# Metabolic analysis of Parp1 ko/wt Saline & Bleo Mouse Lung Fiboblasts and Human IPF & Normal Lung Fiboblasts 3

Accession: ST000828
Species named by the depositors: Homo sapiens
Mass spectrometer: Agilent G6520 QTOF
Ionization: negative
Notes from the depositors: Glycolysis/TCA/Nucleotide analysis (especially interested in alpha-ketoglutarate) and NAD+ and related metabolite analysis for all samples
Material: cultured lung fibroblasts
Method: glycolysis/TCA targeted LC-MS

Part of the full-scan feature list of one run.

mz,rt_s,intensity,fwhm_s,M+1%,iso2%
121.034,630,1.0e3,33,-,-
603.958,630,1.0e3,9,-,-
347.012,630,9.9e2,5,-,-
828.988,630,9.8e2,13,-,-
262.063,630,8.4e2,17,-,-
1034.985,630,7.8e2,50,-,-
481.962,630,7.5e2,9,-,-
176.986,630,7.4e2,41,-,-
201.037,630,6.7e2,12,-,-
994.025,630,6.2e2,52,-,-
183.005,630,6.2e2,10,-,-
692.971,630,6.2e2,19,-,-
884.004,630,5.8e2,46,-,-
962.993,630,5.6e2,24,-,-
251.035,630,5.0e2,16,-,-
132.898,631,8.5e2,18,-,-
279.230,631,5.6e2,7,-,-
265.144,632,5.1e2,6,-,-
856.980,633,1.1e3,67,-,-
305.246,633,8.5e2,7,-,-
427.014,633,8.1e2,8,-,-
293.177,633,5.0e2,20,-,-
417.074,634,8.8e2,24,-,-
113.020,634,7.9e2,13,-,-
785.977,634,7.7e2,7,-,-
271.083,634,6.3e2,39,-,-
1063.018,634,6.2e2,10,-,-
347.094,634,6.1e2,6,-,-
715.970,634,6.1e2,11,-,-
150.934,634,6.0e2,14,-,-
221.020,634,5.2e2,5,-,-
994.034,634,5.2e2,29,-,-
909.063,634,5.0e2,7,-,-
345.011,635,1.0e3,10,-,-
357.929,635,8.9e2,16,-,-
242.175,635,7.8e2,7,-,-
347.010,635,7.1e2,14,-,-
225.079,635,5.4e2,24,-,-
969.001,635,5.0e2,42,-,-
316.060,636,8.8e2,23,-,-
1007.989,636,6.2e2,17,-,-
303.230,636,5.0e2,11,-,-
129.090,637,8.4e2,36,-,-
177.038,637,6.1e2,15,-,-
249.973,637,5.5e2,37,-,-
195.810,639,8.2e2,78,-,-
192.957,639,7.8e2,29,-,-
232.922,639,5.8e2,30,-,-
137.891,640,6.2e2,29,-,-
142.019,641,7.9e2,26,-,-
1008.005,641,7.7e2,19,-,-
199.168,641,7.2e2,22,-,-
181.005,642,5.7e2,8,-,-
250.979,643,5.1e2,8,-,-
235.181,644,6.7e2,16,-,-
709.935,644,5.0e2,11,-,-
210.935,645,7.5e2,17,-,-
232.925,645,6.6e2,6,-,-
262.060,645,6.1e2,7,-,-
311.168,645,5.0e2,27,-,-
223.018,647,9.2e2,12,-,-
269.243,647,7.5e2,20,-,-
211.062,648,6.2e2,8,-,-
138.023,648,5.3e2,9,-,-
470.256,649,4.9e2,19,-,-
250.040,650,1.0e3,33,-,-
984.014,651,1.0e3,8,-,-
174.991,651,6.7e2,10,-,-
132.898,651,6.4e2,4,-,-
305.024,652,9.1e2,18,-,-
387.018,652,6.8e2,9,-,-
423.092,652,5.5e2,19,-,-
137.033,652,5.3e2,16,-,-
160.840,654,6.3e2,10,-,-
116.927,654,6.0e2,38,-,-
174.954,654,4.9e2,14,-,-
277.047,655,5.2e2,28,-,-
232.929,656,4.9e2,8,-,-
210.931,658,1.1e3,53,-,-
279.230,658,6.9e2,20,-,-
253.220,659,7.4e2,5,-,-
132.901,659,5.0e2,12,-,-
187.094,660,6.4e2,18,-,-
347.091,660,5.6e2,7,-,-
195.808,661,6.9e2,5,-,-
130.087,662,9.4e2,27,-,-
693.973,662,7.3e2,27,-,-
709.940,662,5.5e2,36,-,-
339.032,662,5.5e2,15,-,-
121.030,663,1.0e3,12,-,-
116.071,663,5.8e2,30,-,-
199.172,663,5.7e2,6,-,-
177.039,664,9.9e2,8,-,-
253.217,664,8.6e2,20,-,-
176.984,664,6.5e2,14,-,-
581.960,665,7.1e2,9,-,-
982.419,665,5.3e2,13,-,-
235.176,667,6.4e2,6,-,-
115.039,667,5.7e2,35,-,-
994.024,667,4.9e2,39,-,-
423.088,669,5.4e2,23,-,-
435.082,670,6.0e2,17,-,-
92.927,670,5.7e2,15,-,-
305.018,671,7.2e2,9,-,-
269.243,671,6.1e2,9,-,-
195.033,671,5.7e2,12,-,-
325.015,672,6.3e2,17,-,-
137.890,673,5.6e2,19,-,-
160.840,673,5.3e2,18,-,-
129.092,674,8.4e2,26,-,-
177.036,674,5.4e2,7,-,-
199.168,674,5.4e2,10,-,-
174.989,675,8.8e2,33,-,-
232.922,675,7.7e2,18,-,-
249.973,675,5.5e2,10,-,-
329.090,675,5.4e2,11,-,-
1010.018,675,5.3e2,42,-,-
299.003,676,9.0e2,40,-,-
1007.996,676,6.6e2,25,-,-
199.804,676,6.0e2,39,-,-
269.249,677,6.7e2,15,-,-
187.099,677,5.0e2,9,-,-
856.981,678,8.5e2,73,-,-
693.967,678,7.4e2,14,-,-
113.023,678,5.2e2,10,-,-
271.155,679,5.8e2,37,-,-
174.955,679,5.7e2,31,-,-
208.073,680,8.4e2,17,-,-
388.127,682,6.5e2,8,-,-
225.079,683,5.4e2,14,-,-
116.928,683,4.9e2,14,-,-
192.070,683,4.9e2,28,-,-
253.214,684,9.4e2,6,-,-
235.180,684,5.9e2,10,-,-
423.096,684,5.3e2,14,-,-
417.071,685,5.9e2,40,-,-
339.029,685,4.9e2,9,-,-
250.038,686,8.6e2,24,-,-
317.094,687,5.1e2,7,-,-
271.155,688,6.5e2,5,-,-
347.084,688,5.6e2,23,-,-
157.085,688,5.6e2,16,-,-
132.898,692,8.0e2,72,-,-
235.175,692,7.5e2,10,-,-
581.957,693,8.7e2,15,-,-
195.031,693,7.5e2,31,-,-
199.170,693,6.1e2,32,-,-
130.089,693,6.0e2,9,-,-
1007.986,693,5.2e2,6,-,-
709.941,694,5.0e2,26,-,-
192.069,695,7.2e2,10,-,-
347.090,695,6.7e2,13,-,-
223.022,696,7.4e2,36,-,-
176.986,696,6.8e2,10,-,-
317.091,696,5.0e2,6,-,-
208.071,697,9.3e2,43,-,-
299.004,697,8.7e2,44,-,-
242.213,697,4.9e2,9,-,-
470.252,698,7.2e2,34,-,-
269.241,698,7.0e2,7,-,-
253.215,699,6.6e2,6,-,-
174.986,699,5.9e2,5,-,-
176.983,701,8.0e2,19,-,-
388.126,701,5.5e2,8,-,-
232.920,701,5.2e2,6,-,-
277.048,702,5.1e2,17,-,-
269.248,703,6.8e2,32,-,-
982.389,705,5.0e2,10,-,-
210.929,706,1.1e3,14,-,-
271.155,707,5.5e2,9,-,-
253.215,708,7.6e2,44,-,-
130.088,708,7.2e2,20,-,-
129.089,710,7.2e2,19,-,-
192.069,710,5.1e2,9,-,-
129.091,711,7.5e2,55,-,-
325.021,711,6.9e2,12,-,-
115.038,711,5.5e2,17,-,-
158.082,711,4.9e2,25,-,-
232.924,713,7.5e2,28,-,-
174.954,713,6.1e2,30,-,-
250.041,714,6.3e2,24,-,-
909.053,716,6.3e2,55,-,-
262.059,716,6.0e2,13,-,-
279.232,716,5.0e2,44,-,-
253.217,717,8.9e2,16,-,-
271.086,719,5.4e2,13,-,-
417.073,720,7.5e2,17,-,-
195.032,720,5.9e2,12,-,-
223.022,721,1.0e3,26,-,-
728.993,722,8.5e2,66,-,-
316.064,722,6.9e2,23,-,-
242.174,722,6.7e2,5,-,-
269.247,722,6.5e2,12,-,-
994.031,722,5.1e2,7,-,-
192.957,723,7.1e2,34,-,-
882.022,724,5.3e2,26,-,-
417.068,725,6.9e2,8,-,-
255.823,725,5.5e2,35,-,-
277.046,725,5.0e2,7,-,-
487.288,725,4.9e2,22,-,-
